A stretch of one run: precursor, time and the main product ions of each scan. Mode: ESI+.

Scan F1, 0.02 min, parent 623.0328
125.990[4]
248.983[4]
269.939[4]
287.942[4]
289.945[7]
290.930[4]
311.949[4]
329.961[4]
331.955[12]
333.949[5]
351.959[7]
353.955[4]
373.963[4]
393.969[19]
395.967[5]
413.978[14]
415.971[14]
455.986[18]
457.983[7]
475.991[19]
477.989[40]
478.981[4]
540.007[99]
541.008[13]
558.015[31]
559.017[4]
623.030[100]

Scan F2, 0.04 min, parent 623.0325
269.938[5]
287.950[4]
289.946[7]
290.931[4]
291.940[5]
329.957[4]
331.955[10]
333.951[5]
351.958[8]
353.952[5]
373.966[5]
393.972[21]
395.971[4]
413.978[14]
415.972[13]
455.989[17]
457.980[5]
475.994[23]
477.990[35]
478.994[4]
539.877[3]
540.006[100]
541.010[10]
558.018[34]
623.034[98]

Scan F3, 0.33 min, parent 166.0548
95.055[7]
103.056[87]
104.061[5]
108.066[3]
118.069[6]
120.083[100]
121.085[11]
123.048[4]
136.106[3]
149.026[4]
149.078[6]

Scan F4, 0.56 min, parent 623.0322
125.992[3]
204.976[3]
245.937[3]
287.950[5]
289.944[7]
290.925[4]
291.941[6]
292.924[3]
311.946[4]
329.962[5]
331.952[11]
333.950[6]
351.957[10]
353.954[7]
373.962[4]
391.981[4]
393.971[24]
395.957[4]
413.975[15]
415.973[15]
416.965[4]
455.986[21]
457.981[8]
475.993[23]
477.988[34]
478.990[5]
540.006[100]
541.009[13]
558.016[34]
559.020[5]
623.030[81]

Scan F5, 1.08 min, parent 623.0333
125.995[5]
204.976[3]
247.932[4]
269.939[4]
287.949[5]
289.946[7]
290.921[4]
291.941[4]
309.955[4]
311.940[3]
329.954[5]
331.954[14]
333.949[4]
349.966[4]
351.956[9]
352.949[4]
353.953[5]
373.960[4]
391.970[3]
393.970[26]
394.968[4]
395.965[5]
413.976[18]
415.969[16]
416.957[4]
455.988[23]
457.984[7]
475.992[24]
477.988[41]
478.987[5]
540.006[100]
541.010[14]
558.017[32]
559.017[5]
623.033[92]

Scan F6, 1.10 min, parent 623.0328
204.975[3]
247.933[3]
269.936[5]
274.935[4]
287.949[3]
289.945[8]
290.931[4]
291.941[4]
329.960[6]
331.952[12]
333.947[5]
351.959[10]
353.956[4]
373.966[4]
391.980[3]
393.970[24]
395.964[4]
411.979[4]
413.978[16]
415.973[13]
416.959[3]
455.988[21]
457.983[5]
475.997[20]
477.989[37]
478.992[5]
494.006[3]
540.007[100]
541.013[11]
558.018[32]
559.013[4]
623.033[90]

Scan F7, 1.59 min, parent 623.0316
125.994[4]
269.936[4]
274.934[5]
287.950[4]
289.945[5]
290.928[4]
291.942[5]
292.926[4]
329.959[4]
331.952[11]
333.949[3]
351.962[11]
353.949[4]
391.979[5]
393.969[23]
395.965[4]
413.976[15]
415.973[14]
416.967[4]
455.985[20]
457.983[9]
475.994[22]
476.993[4]
477.988[44]
478.982[5]
540.006[100]
541.012[12]
558.019[31]
559.023[4]
623.031[92]

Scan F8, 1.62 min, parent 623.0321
125.992[5]
204.977[4]
245.939[5]
269.935[5]
287.948[5]
289.943[7]
290.927[4]
291.937[6]
309.949[3]
329.960[4]
331.957[14]
333.954[5]
349.962[4]
351.958[11]
352.945[4]
353.954[5]
373.960[4]
391.974[4]
393.972[24]
395.964[6]
413.976[16]
415.971[15]
455.987[20]
457.984[6]
475.992[23]
477.988[44]
478.973[6]
540.006[100]
541.010[12]
558.015[33]
559.024[5]
623.032[86]

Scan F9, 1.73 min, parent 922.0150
643.993[3]
791.000[2]
922.018[100]

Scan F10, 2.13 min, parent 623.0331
125.993[5]
248.980[5]
269.934[5]
287.944[6]
289.944[10]
290.928[5]
291.939[5]
309.952[4]
311.941[3]
329.955[5]
331.953[13]
333.950[4]
349.962[3]
351.958[9]
352.951[3]
353.958[7]
371.973[4]
373.968[4]
391.974[3]
393.970[29]
395.962[4]
411.979[3]
413.976[16]
415.973[14]
455.986[23]
457.985[7]
475.992[26]
477.001[3]
477.989[40]
478.983[7]
494.004[3]
540.005[100]
541.011[11]
558.016[36]
559.021[6]
623.033[94]

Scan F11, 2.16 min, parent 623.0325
247.933[4]
269.940[6]
287.950[4]
289.948[8]
290.933[4]
291.937[5]
309.956[4]
311.949[4]
329.958[4]
331.955[14]
333.947[5]
349.965[3]
351.959[10]
353.956[6]
373.963[5]
391.974[4]
393.970[28]
395.962[3]
413.973[15]
415.968[14]
455.988[18]
457.980[7]
475.992[27]
477.989[42]
478.990[6]
540.005[100]
541.008[14]
558.014[35]
559.021[5]
623.031[93]

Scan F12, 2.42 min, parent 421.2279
127.056[4]
167.056[4]
168.070[4]
175.076[4]
199.102[5]
222.109[100]
223.108[13]
224.084[4]
227.124[5]
240.126[11]
247.111[4]
255.149[5]
264.093[4]
266.136[4]
305.054[4]
339.177[4]

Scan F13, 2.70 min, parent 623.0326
204.975[4]
269.936[5]
287.946[7]
288.931[3]
289.943[9]
290.927[5]
291.941[4]
311.951[4]
329.957[6]
331.952[13]
333.951[6]
349.959[5]
351.958[11]
353.955[7]
373.961[5]
393.970[23]
395.963[5]
413.975[15]
415.973[17]
455.989[23]
457.981[6]
475.996[26]
477.990[43]
478.975[5]
540.006[100]
541.007[14]
558.015[39]
559.017[4]
602.028[4]
623.032[95]

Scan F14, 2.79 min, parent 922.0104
147.063[3]
256.128[3]
301.075[24]
302.074[3]
317.151[3]
332.112[3]
425.968[3]
509.260[4]
618.238[3]
634.687[3]
694.249[3]
789.949[4]
790.009[5]
922.018[100]

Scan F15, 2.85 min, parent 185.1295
100.928[17]
101.034[10]
113.963[9]
115.058[10]
120.042[9]
142.071[21]
144.047[9]
161.077[10]
164.111[9]
169.080[10]
182.082[11]
183.093[100]

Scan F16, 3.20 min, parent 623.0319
125.994[4]
247.932[4]
269.937[4]
274.931[4]
287.949[7]
289.943[8]
290.930[5]
291.939[5]
292.926[4]
311.953[3]
329.961[4]
331.954[12]
333.946[5]
349.962[4]
351.958[10]
353.955[4]
373.961[4]
391.970[4]
393.968[25]
395.967[4]
413.977[15]
415.970[13]
416.967[4]
455.983[23]
457.986[6]
475.991[24]
477.988[39]
478.990[5]
540.007[100]
541.009[14]
558.019[36]
559.019[4]
623.033[90]

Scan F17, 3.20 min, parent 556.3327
197.131[4]
215.091[4]
215.140[100]
216.140[12]
229.152[2]
237.067[2]
243.136[31]
244.146[4]
314.202[6]
342.197[3]

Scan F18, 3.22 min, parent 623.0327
125.994[5]
204.977[4]
245.943[5]
267.941[4]
269.940[5]
287.949[6]
289.948[9]
290.926[5]
291.940[5]
329.957[4]
331.953[11]
333.952[5]
349.967[4]
351.960[11]
352.946[4]
353.953[7]
371.964[4]
373.962[3]
391.977[3]
393.972[20]
394.975[3]
395.968[6]
411.984[3]
413.974[14]
415.973[12]
416.965[4]
455.986[19]
457.980[6]
475.994[24]
477.988[38]
478.990[6]
540.007[100]
541.010[10]
558.018[40]
559.022[5]
623.034[83]

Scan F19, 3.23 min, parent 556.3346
120.082[2]
145.059[2]
169.128[2]
170.137[2]
187.117[2]
197.123[3]
201.105[2]
201.130[2]
215.140[100]
216.145[15]
226.125[2]
228.105[2]
229.151[3]
243.133[34]
244.139[7]
297.154[4]
311.168[3]
312.188[2]
314.208[3]
315.220[3]
342.196[3]

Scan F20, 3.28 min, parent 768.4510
120.084[4]
121.089[2]
185.083[2]
199.180[5]
201.094[3]
201.121[3]
211.156[3]
223.059[2]
227.177[6]
241.121[3]
261.138[6]
264.127[3]
264.153[2]
282.014[2]
282.140[11]
325.242[2]
326.164[3]
327.118[3]
367.216[4]
367.252[2]
377.212[2]
395.175[3]
395.226[4]
445.235[13]
469.155[3]
521.246[3]
525.250[2]
542.283[100]
543.108[3]
543.141[3]
543.201[5]
543.285[23]
544.297[6]
545.271[3]
621.387[2]
768.450[3]

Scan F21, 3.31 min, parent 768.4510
185.096[6]
187.111[5]
195.112[5]
196.096[7]
199.178[10]
215.135[6]
228.135[5]
244.090[5]
244.121[5]
245.104[5]
264.132[4]
280.166[8]
282.117[5]
282.154[11]
298.171[5]
312.123[6]
317.191[5]
343.156[5]
348.181[5]
381.207[4]
395.211[9]
427.163[5]
445.233[14]
446.232[7]
467.216[7]
497.299[4]
533.226[5]
542.181[12]
542.284[100]
543.258[11]
543.292[18]
690.017[5]
701.383[5]
768.460[9]

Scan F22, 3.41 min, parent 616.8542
122.059[5]
141.105[5]
155.087[5]
187.108[100]
188.114[19]
214.128[10]
215.142[5]
217.126[5]
226.124[7]
229.151[6]
230.167[7]
240.180[8]
245.120[7]
254.142[5]
258.136[6]
268.168[6]
269.161[5]
278.103[5]
311.167[10]
339.193[7]
354.203[8]
382.188[10]
382.216[9]
398.247[6]
452.286[5]
453.221[7]
453.289[5]
460.133[5]
467.268[5]
481.273[16]
482.277[8]
486.151[5]
538.354[6]
540.000[10]
567.336[6]
597.299[5]

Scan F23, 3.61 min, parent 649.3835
136.078[3]
155.084[6]
172.104[3]
196.096[3]
199.116[5]
217.118[100]
218.121[16]
226.150[7]
227.113[3]
227.165[4]
229.156[4]
238.087[4]
245.090[3]
254.050[4]
254.153[13]
263.094[3]
311.163[6]
339.215[4]
352.125[3]
357.205[3]
367.111[3]
370.134[3]
385.270[3]
390.169[3]
429.086[3]
438.033[3]
470.254[5]
503.149[3]
530.216[3]
536.210[4]
541.300[3]
549.250[4]
557.670[3]
571.327[3]
614.344[4]
615.320[4]

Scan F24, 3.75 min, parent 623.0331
125.992[4]
204.972[4]
269.936[6]
274.931[4]
289.944[7]
291.939[5]
329.957[4]
331.950[11]
333.953[4]
351.963[10]
353.957[5]
373.963[6]
393.972[24]
395.968[4]
413.977[13]
415.966[12]
455.988[18]
457.981[8]
475.992[23]
477.990[43]
478.995[7]
540.006[100]
541.005[11]
558.017[35]
602.028[4]
623.030[99]

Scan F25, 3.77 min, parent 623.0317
125.991[4]
287.948[5]
288.936[3]
289.941[6]
290.928[5]
291.930[3]
309.947[4]
311.943[3]
329.954[4]
331.953[12]
333.950[4]
349.964[5]
351.962[10]
353.956[6]
373.967[5]
391.970[3]
393.972[27]
395.965[5]
413.976[17]
414.959[3]
415.973[17]
455.987[21]
457.985[5]
475.995[22]
476.993[3]
477.989[39]
478.975[5]
540.008[100]
541.011[14]
558.019[31]
559.020[6]
602.019[4]
623.032[87]

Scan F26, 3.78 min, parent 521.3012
100.102[3]
106.071[3]
121.089[4]
141.039[3]
146.064[3]
169.109[3]
175.116[4]
179.121[2]
180.020[2]
180.138[3]
199.146[5]
212.069[2]
216.116[3]
217.163[2]
226.096[3]
233.166[3]
385.086[2]
392.270[3]
395.307[8]
396.144[3]
396.232[4]
396.294[27]
397.292[12]
398.291[3]
433.249[2]
435.148[3]
459.949[2]
507.503[3]
521.303[100]

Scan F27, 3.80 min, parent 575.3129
106.046[2]
126.024[3]
127.077[1]
129.146[2]
130.014[1]
130.051[2]
139.136[2]
148.003[2]
158.064[1]
166.083[3]
170.067[2]
175.133[3]
226.174[1]
229.155[2]
233.129[1]
233.153[2]
234.153[2]
235.154[3]
259.161[2]
280.103[2]
280.990[1]
299.074[1]
317.097[2]
317.193[1]
317.229[3]
335.203[1]
337.248[1]
449.315[4]
450.186[3]
450.299[38]
451.305[17]
452.285[2]
452.312[2]
461.170[2]
467.318[2]
575.312[100]

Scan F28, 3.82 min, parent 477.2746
96.088[3]
119.089[5]
120.087[3]
126.024[12]
136.112[2]
137.098[2]
147.102[3]
156.079[2]
159.119[3]
163.148[4]
173.137[3]
175.113[3]
175.138[7]
187.106[2]
189.169[4]
199.152[10]
208.058[5]
217.112[3]
217.162[8]
245.147[3]
246.079[2]
246.118[2]
335.222[3]
342.167[6]
351.279[5]
352.166[3]
352.207[7]
352.261[36]
352.367[2]
353.204[2]
353.261[10]
354.253[5]
379.262[2]
459.254[2]
462.262[2]
477.278[100]

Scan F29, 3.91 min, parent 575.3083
99.050[2]
126.021[7]
130.096[2]
131.081[3]
132.105[2]
157.100[3]
159.122[4]
161.139[2]
173.126[2]
183.105[2]
199.155[3]
208.071[3]
213.164[8]
215.141[2]
223.161[2]
227.133[2]
233.141[3]
234.158[2]
237.165[2]
239.118[2]
253.123[2]
255.179[3]
302.142[2]
311.232[2]
337.251[5]
341.212[2]
353.238[6]
448.283[2]
449.325[4]
450.184[2]
450.302[30]
451.280[4]
451.314[9]
452.286[2]
573.296[2]
575.314[100]

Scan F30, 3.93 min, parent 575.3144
119.026[2]
126.022[16]
145.098[5]
149.133[3]
159.119[2]
160.110[3]
161.137[3]
172.104[2]
174.094[3]
187.146[2]
199.076[2]
199.150[4]
208.064[10]
209.115[2]
211.148[2]
213.162[10]
227.181[3]
233.157[3]
234.149[3]
237.160[2]
254.212[2]
255.031[2]
293.080[2]
337.220[2]
337.252[3]
353.190[4]
353.246[15]
354.242[5]
437.674[2]
449.311[3]
450.297[27]
451.215[5]
451.307[11]
462.267[5]
478.265[4]
575.317[100]

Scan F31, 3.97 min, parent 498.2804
95.074[6]
112.093[7]
119.089[7]
121.105[9]
126.025[12]
145.103[7]
147.121[6]
148.122[7]
175.108[6]
175.146[6]
185.129[5]
198.142[6]
199.149[7]
201.162[6]
202.045[6]
213.171[6]
227.149[6]
235.179[11]
256.176[7]
264.172[8]
264.191[8]
265.185[16]
272.257[5]
335.227[7]
337.256[14]
338.261[6]
370.273[12]
371.276[11]
388.807[5]
454.333[100]
455.205[5]
455.339[34]
456.357[7]
462.274[6]
482.300[5]
482.352[7]

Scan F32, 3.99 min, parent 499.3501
126.021[3]
127.120[2]
132.100[2]
135.112[3]
146.060[3]
148.008[8]
148.101[2]
157.083[2]
169.103[3]
177.131[2]
185.137[3]
195.084[3]
198.058[3]
202.108[3]
215.144[2]
220.169[3]
226.085[3]
230.052[2]
235.170[3]
237.128[2]
241.151[4]
246.104[2]
265.202[3]
295.245[2]
310.173[2]
370.275[7]
371.257[2]
425.199[2]
454.327[40]
455.284[5]
455.342[17]
456.333[6]
462.271[4]
464.286[2]
491.208[2]
499.352[100]

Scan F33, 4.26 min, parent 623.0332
125.994[4]
247.935[4]
267.941[4]
269.933[5]
287.948[5]
289.941[8]
290.931[6]
291.942[5]
309.953[3]
311.948[4]
329.960[5]
331.955[15]
351.962[9]
352.948[5]
353.956[6]
371.968[4]
373.963[5]
391.978[4]
393.969[24]
395.964[5]
411.983[4]
413.976[16]
414.969[4]
415.974[14]
416.956[5]
455.987[20]
457.983[8]
475.992[22]
477.989[41]
478.987[5]
526.256[6]
540.006[100]
541.007[14]
558.017[37]
559.023[4]
623.033[87]

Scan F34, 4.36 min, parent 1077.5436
208.065[16]
209.067[3]
213.142[2]
319.241[3]
337.251[30]
338.250[6]
354.165[2]
462.265[100]
463.264[27]
464.273[21]
465.287[6]
466.283[2]
480.277[31]
481.279[12]
482.283[3]
486.263[4]
498.287[18]
499.285[6]
516.293[24]
517.237[3]
517.299[8]
518.311[3]
538.282[5]
560.263[6]

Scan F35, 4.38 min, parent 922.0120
136.120[4]
197.122[4]
208.069[6]
223.102[4]
274.087[4]
382.207[4]
445.254[4]
454.306[4]
464.222[5]
464.294[8]
486.247[15]
487.241[6]
501.191[3]
508.194[4]
508.258[19]
509.241[5]
510.249[6]
560.257[7]
621.975[7]
622.030[7]
629.831[4]
678.002[4]
789.991[4]
922.020[100]

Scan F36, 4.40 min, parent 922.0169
126.025[7]
150.013[4]
208.999[4]
464.181[5]
464.239[4]
464.286[5]
465.234[7]
486.179[7]
486.221[8]
486.263[19]
487.280[5]
508.170[7]
508.206[6]
508.250[15]
509.253[7]
510.245[9]
526.246[6]
585.975[5]
608.289[5]
622.014[13]
624.183[6]
644.169[5]
650.154[5]
686.360[5]
922.014[100]

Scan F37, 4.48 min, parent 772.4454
127.052[7]
130.056[7]
131.051[5]
145.033[9]
145.061[60]
166.917[6]
176.996[8]
177.034[35]
178.020[14]
179.032[5]
181.060[10]
193.026[27]
195.043[55]
199.072[36]
200.063[7]
211.066[6]
256.095[52]
274.104[100]
275.105[25]
283.233[5]
288.019[7]
288.071[5]
306.078[17]
322.010[5]
322.070[44]
323.065[6]
324.076[12]
382.297[5]
508.217[7]
589.359[6]
625.381[10]
640.218[7]
643.404[7]
674.176[6]
754.433[10]
772.445[32]

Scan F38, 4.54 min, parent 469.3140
111.044[5]
119.089[9]
121.104[4]
126.023[5]
131.091[9]
155.094[5]
159.122[14]
171.120[5]
175.114[5]
175.159[8]
177.125[5]
181.083[7]
187.114[6]
187.153[6]
188.146[5]
194.119[15]
196.139[8]
213.164[10]
217.167[7]
220.139[6]
227.145[6]
228.124[5]
233.146[14]
234.157[14]
235.160[5]
236.135[4]
244.171[5]
319.247[6]
337.253[11]
344.164[5]
369.292[5]
412.268[7]
453.296[6]
454.296[8]
466.275[8]
469.312[100]

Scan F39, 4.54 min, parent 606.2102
136.084[3]
144.061[4]
148.006[9]
168.086[4]
187.148[4]
194.122[4]
203.169[4]
379.274[3]
432.265[4]
462.297[4]
486.227[3]
486.270[5]
508.170[16]
508.247[100]
509.252[36]
510.226[8]
510.256[14]
524.221[4]
524.408[5]
526.258[6]

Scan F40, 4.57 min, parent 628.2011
120.090[6]
135.010[5]
136.076[5]
156.996[6]
159.059[7]
163.107[6]
175.052[6]
236.058[9]
352.100[6]
363.051[5]
408.149[6]
414.298[8]
445.186[6]
508.244[100]
509.251[19]
510.253[9]
511.244[11]
514.364[6]
516.713[5]
536.246[7]
546.409[5]
548.237[8]
549.217[7]
551.270[6]
610.367[5]
624.991[9]
625.033[8]
625.323[6]

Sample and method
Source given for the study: animalia
Instrument: maXis
Preparation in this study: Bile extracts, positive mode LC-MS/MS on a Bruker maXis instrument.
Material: bile
Method: positive mode LC-MS/MS, maXis
Project: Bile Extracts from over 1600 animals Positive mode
